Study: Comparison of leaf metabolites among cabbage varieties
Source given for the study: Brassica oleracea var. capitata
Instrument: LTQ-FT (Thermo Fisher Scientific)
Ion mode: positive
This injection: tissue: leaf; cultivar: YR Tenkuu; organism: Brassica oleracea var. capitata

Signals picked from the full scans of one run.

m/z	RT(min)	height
308.000	34.27	1.7e4
810.954	34.30	9.5e3
379.043	34.30	8.7e3
1119.765	34.30	7.3e3
381.035	34.34	3.6e4
315.093	34.34	2.0e4
611.214	34.34	7.7e3
143.118	34.34	7.6e3
469.339	34.37	8.4e3
249.206	34.40	1.6e4
378.017	34.47	7.9e3
541.615	34.54	1.1e4
241.074	34.57	1.3e4
1141.655	34.57	1.0e4
728.365	34.57	1.0e4
1123.750	34.57	9.5e3
579.270	34.57	8.5e3
1119.766	34.57	5.7e3
315.093	34.61	2.1e4
1102.766	34.61	5.8e3
266.232	34.64	4.4e4
811.881	34.64	6.9e3
381.035	34.67	3.7e4
608.268	34.70	1.1e4
376.021	34.70	6.9e3
541.281	34.74	3.1e4
249.206	34.77	2.0e4
540.622	34.77	5.9e3
382.029	34.80	2.7e4
309.997	34.80	1.8e4
228.195	34.80	1.6e4
610.211	34.80	8.6e3
1119.648	34.84	1.6e4
1126.688	34.84	1.3e4
249.206	34.87	2.0e4
224.185	34.87	1.2e4
228.196	34.90	3.1e4
315.086	34.90	6.7e3
1118.763	34.93	1.3e4
609.234	34.93	1.2e4
810.453	35.00	1.1e4
610.305	35.00	1.1e4
554.176	35.00	9.4e3
610.274	35.03	2.1e4
1141.654	35.03	1.2e4
308.000	35.06	2.4e4
540.593	35.10	1.3e4
241.074	35.13	1.2e4
381.035	35.17	3.4e4
1101.764	35.17	9.4e3
469.339	35.17	8.6e3
811.438	35.17	8.3e3
309.997	35.20	1.8e4
693.448	35.20	1.6e4
551.351	35.23	4.2e4
541.281	35.23	2.8e4
382.029	35.23	2.3e4
540.622	35.23	8.0e3
818.397	35.23	5.6e3
142.097	35.30	1.1e4
241.074	35.30	1.0e4
811.878	35.34	8.0e3
694.451	35.34	6.6e3
315.093	35.37	2.4e4
470.356	35.40	3.2e4
224.185	35.40	1.1e4
143.118	35.40	8.3e3
609.316	35.43	6.3e3
308.000	35.47	1.9e4
726.345	35.47	1.1e4
378.050	35.47	3.8e3
382.029	35.50	2.5e4
224.185	35.50	1.5e4
469.360	35.50	9.1e3
315.087	35.50	6.0e3
241.074	35.54	1.0e4
540.938	35.54	9.3e3
381.035	35.57	3.6e4
1133.740	35.57	1.5e4
1141.659	35.57	1.2e4
223.566	35.57	1.1e4
541.281	35.60	3.9e4
380.037	35.60	1.8e4
376.020	35.60	6.0e3
463.130	35.64	9.9e3
625.275	35.67	2.1e4
1125.600	35.67	7.1e3
611.263	35.67	7.1e3
315.093	35.71	2.1e4
235.185	35.71	6.5e3
811.919	35.74	3.7e4
1118.763	35.74	1.3e4
540.622	35.74	7.4e3
249.206	35.77	1.9e4
541.615	35.77	1.2e4
223.564	35.77	9.1e3
1124.720	35.77	8.5e3
1119.649	35.81	1.3e4
608.267	35.81	9.7e3
381.035	35.84	3.6e4
381.026	35.88	6.8e3
626.277	35.94	7.2e3
308.000	35.98	2.2e4
612.289	35.98	8.6e3
1118.793	35.98	7.7e3
359.261	35.98	7.5e3
677.373	36.01	3.9e4
812.419	36.01	9.8e3
727.329	36.01	8.6e3
609.233	36.01	6.1e3
551.853	36.08	2.5e4
726.345	36.08	1.1e4
249.206	36.11	3.1e4
554.175	36.11	9.5e3
143.118	36.14	9.8e3
551.351	36.18	2.9e4
1495.740	36.18	1.7e4
834.408	36.18	1.2e4
469.347	36.18	9.7e3
1102.622	36.21	1.3e4
641.270	36.24	1.6e4
389.111	36.24	1.1e4
727.402	36.24	1.0e4
1101.737	36.28	1.2e4
812.420	36.34	1.1e4
1132.738	36.38	2.0e4
267.235	36.41	1.9e4
1124.723	36.41	1.1e4
790.379	36.47	4.2e4
621.353	36.47	3.1e4
404.196	36.47	2.0e4
432.237	36.47	1.9e4
266.228	36.50	3.0e4
387.170	36.50	2.1e4
811.308	36.50	1.0e4
387.177	36.52	2.8e4
418.222	36.52	2.6e4
308.000	36.52	2.2e4
249.204	36.55	2.0e4
1123.717	36.55	1.6e4
271.188	36.58	2.0e4
493.117	36.60	1.9e4
223.564	36.66	3.6e4
610.296	36.68	1.8e4
1139.574	36.68	1.2e4
1101.620	36.71	2.6e4
726.325	36.71	2.4e4
540.926	36.71	1.8e4
545.943	36.71	1.3e4
382.029	36.74	2.6e4
253.072	36.74	1.9e4
379.029	36.74	1.7e4
726.345	36.77	2.4e4
1124.601	36.77	2.3e4
495.114	36.85	1.7e4
1102.625	36.85	1.4e4
377.046	36.93	9.0e3
610.273	36.96	2.1e4
1118.791	36.96	1.2e4
518.306	36.98	2.4e4
551.311	36.98	5.4e3
389.111	37.01	1.2e4
610.211	37.04	1.1e4
607.264	37.07	2.7e4
308.000	37.10	2.5e4
810.954	37.10	1.1e4
378.018	37.13	1.1e4
1118.646	37.16	2.3e4
309.997	37.19	1.8e4
224.185	37.19	1.3e4
463.130	37.19	1.0e4
811.898	37.19	7.7e3
611.263	37.19	7.7e3
258.279	37.22	1.7e4
476.262	37.22	1.4e4
612.288	37.22	1.0e4
540.957	37.22	6.1e3
551.351	37.24	3.4e4
254.089	37.24	1.9e4
1118.764	37.24	9.7e3
1104.705	37.27	1.6e4
726.344	37.27	1.0e4
610.305	37.27	1.0e4
383.366	37.27	7.0e3
469.339	37.30	1.1e4
811.878	37.30	9.6e3
694.452	37.33	8.5e3
811.439	37.33	7.0e3
541.281	37.36	3.6e4
249.206	37.36	2.2e4
541.614	37.36	1.0e4
381.035	37.39	3.0e4
551.853	37.39	2.1e4
308.000	37.39	1.9e4
345.282	37.42	9.0e3
1119.766	37.42	7.5e3
727.330	37.45	8.2e3
382.029	37.49	2.6e4
309.997	37.49	2.3e4
223.566	37.49	1.1e4
518.333	37.54	2.8e4
315.093	37.54	1.5e4
223.564	37.54	1.5e4
518.339	37.54	1.5e4
327.271	37.54	6.2e3
612.208	37.57	1.6e4
726.391	37.57	7.8e3
249.206	37.60	2.2e4
812.421	37.60	1.2e4
382.029	37.62	2.2e4
309.991	37.62	6.0e3
315.093	37.65	1.5e4
381.035	37.68	2.8e4
308.000	37.68	1.6e4
1125.610	37.68	7.4e3
540.604	37.71	1.6e4
389.111	37.71	1.0e4
599.409	37.74	1.7e4
376.020	37.74	6.7e3
610.274	37.77	2.1e4
249.206	37.80	2.1e4
254.089	37.80	1.5e4
541.616	37.86	9.4e3
470.357	37.89	3.7e4
493.116	37.89	1.5e4
540.938	37.89	1.2e4
1101.764	37.89	8.9e3
235.185	37.89	8.1e3
812.411	37.92	5.7e3
382.029	37.95	2.7e4
253.081	37.95	1.2e4
726.376	38.01	1.2e4
381.035	38.04	3.1e4
343.266	38.04	1.4e4
810.955	38.04	9.6e3
727.330	38.11	7.6e3
540.621	38.11	7.4e3
679.389	38.13	2.7e4
249.206	38.13	1.9e4
254.089	38.13	1.6e4
377.046	38.13	1.2e4
541.615	38.13	1.0e4
696.416	38.16	2.9e4
382.029	38.16	2.4e4
308.000	38.16	2.1e4
811.902	38.20	1.2e4
579.270	38.23	8.8e3
381.035	38.26	3.1e4
308.000	38.26	2.0e4
812.420	38.26	8.5e3
1119.650	38.32	1.5e4
315.093	38.32	1.4e4
1147.754	38.32	9.7e3
359.261	38.32	8.7e3
641.270	38.35	1.6e4
143.118	38.35	1.1e4
726.345	38.38	1.7e4
327.271	38.38	1.3e4
1139.697	38.38	7.1e3
818.412	38.41	2.0e4
541.615	38.41	1.2e4
811.438	38.41	7.0e3
694.452	38.44	1.2e4
223.565	38.44	1.1e4
540.604	38.44	8.7e3
611.261	38.44	7.1e3
1121.731	38.50	1.5e4
308.000	38.57	2.1e4
469.347	38.57	7.8e3
249.206	38.60	1.9e4
1118.764	38.60	9.7e3
640.285	38.60	9.4e3
381.035	38.63	3.3e4
380.022	38.63	3.2e4
383.367	38.63	1.2e4
726.377	38.63	1.2e4
610.211	38.63	1.0e4
378.017	38.63	8.5e3
198.185	38.63	8.5e3
382.029	38.66	2.7e4
377.032	38.66	1.8e4
1119.768	38.66	1.2e4
376.021	38.66	9.1e3
308.000	38.69	2.0e4
647.391	38.69	1.0e4
315.093	38.72	1.4e4
327.271	38.72	1.4e4
811.877	38.78	1.0e4
327.271	38.78	9.5e3
359.261	38.78	8.4e3
391.284	38.78	5.4e3
377.046	38.81	9.7e3
726.390	38.81	6.6e3
381.035	38.84	3.8e4
728.365	38.84	1.6e4
812.419	38.84	1.3e4
253.086	38.88	4.2e4
478.287	38.88	1.6e4
309.997	38.91	2.0e4
235.185	38.91	7.3e3
1124.751	38.94	6.9e3
266.232	38.97	3.9e4
382.029	38.97	2.3e4
811.376	39.00	1.8e4
249.206	39.00	1.8e4
223.566	39.00	1.0e4
810.954	39.00	5.7e3
308.000	39.03	2.2e4
451.281	39.03	1.0e4
266.227	39.07	7.9e3
545.943	39.10	1.6e4
379.029	39.10	1.3e4
1125.606	39.10	7.2e3
541.281	39.13	3.5e4
608.267	39.13	1.2e4
811.875	39.13	7.1e3
236.177	39.13	5.9e3
309.997	39.16	1.8e4
612.289	39.16	1.4e4
625.275	39.19	2.1e4
540.936	39.19	9.6e3
143.118	39.19	9.4e3
223.567	39.19	8.3e3
469.339	39.19	8.0e3
249.206	39.22	2.0e4
327.271	39.22	1.5e4
541.615	39.22	8.3e3
389.111	39.25	1.3e4
315.093	39.25	1.3e4
1102.738	39.25	1.1e4
834.407	39.25	9.9e3
1101.767	39.28	7.3e3
253.086	39.31	4.4e4
1103.702	39.31	4.3e4
810.938	39.31	1.4e4
345.282	39.35	1.3e4
480.156	39.35	1.2e4
383.367	39.38	1.5e4
726.345	39.38	1.2e4
381.035	39.41	3.7e4
382.029	39.44	2.9e4
811.900	39.44	1.1e4
253.081	39.47	9.1e3
478.277	39.50	1.7e4
611.259	39.50	5.4e3
381.035	39.53	4.0e4
249.206	39.53	1.5e4
628.194	39.53	1.1e4
810.453	39.53	9.9e3
811.877	39.53	7.3e3
376.021	39.57	7.9e3
338.341	39.60	1.7e4
610.273	39.63	1.5e4
266.227	39.63	8.3e3
726.346	39.66	1.8e4
1119.649	39.66	1.6e4
727.328	39.66	8.9e3
609.314	39.66	6.6e3
327.271	39.69	1.3e4
726.376	39.73	1.2e4
379.043	39.73	1.2e4
480.156	39.73	1.1e4
376.019	39.73	7.5e3
143.118	39.73	6.7e3
469.347	39.76	1.1e4
1119.767	39.76	5.4e3
288.253	39.79	1.4e4
223.565	39.79	1.1e4
308.000	39.83	2.7e4
309.997	39.83	1.9e4
1101.735	39.83	1.0e4
343.266	39.86	1.3e4
811.439	39.86	7.8e3
249.206	39.89	1.9e4
812.418	39.89	1.2e4
540.604	39.89	1.0e4
469.338	39.89	7.7e3
338.341	39.92	2.7e4
383.367	39.95	1.6e4
710.475	39.95	1.1e4
377.047	39.95	9.3e3
1134.745	39.95	6.1e3
266.232	39.98	4.0e4
540.622	39.98	9.6e3
308.000	40.01	2.6e4
1123.716	40.01	2.3e4
726.346	40.01	1.7e4
1101.766	40.01	1.2e4
541.281	40.04	3.2e4
609.236	40.04	9.8e3
338.341	40.07	3.1e4
309.997	40.07	2.0e4
726.377	40.07	1.4e4
1133.741	40.10	1.9e4
223.566	40.10	1.2e4
540.956	40.10	7.8e3
378.018	40.10	6.0e3
551.853	40.14	2.5e4
611.262	40.14	7.3e3
376.305	40.20	2.9e4
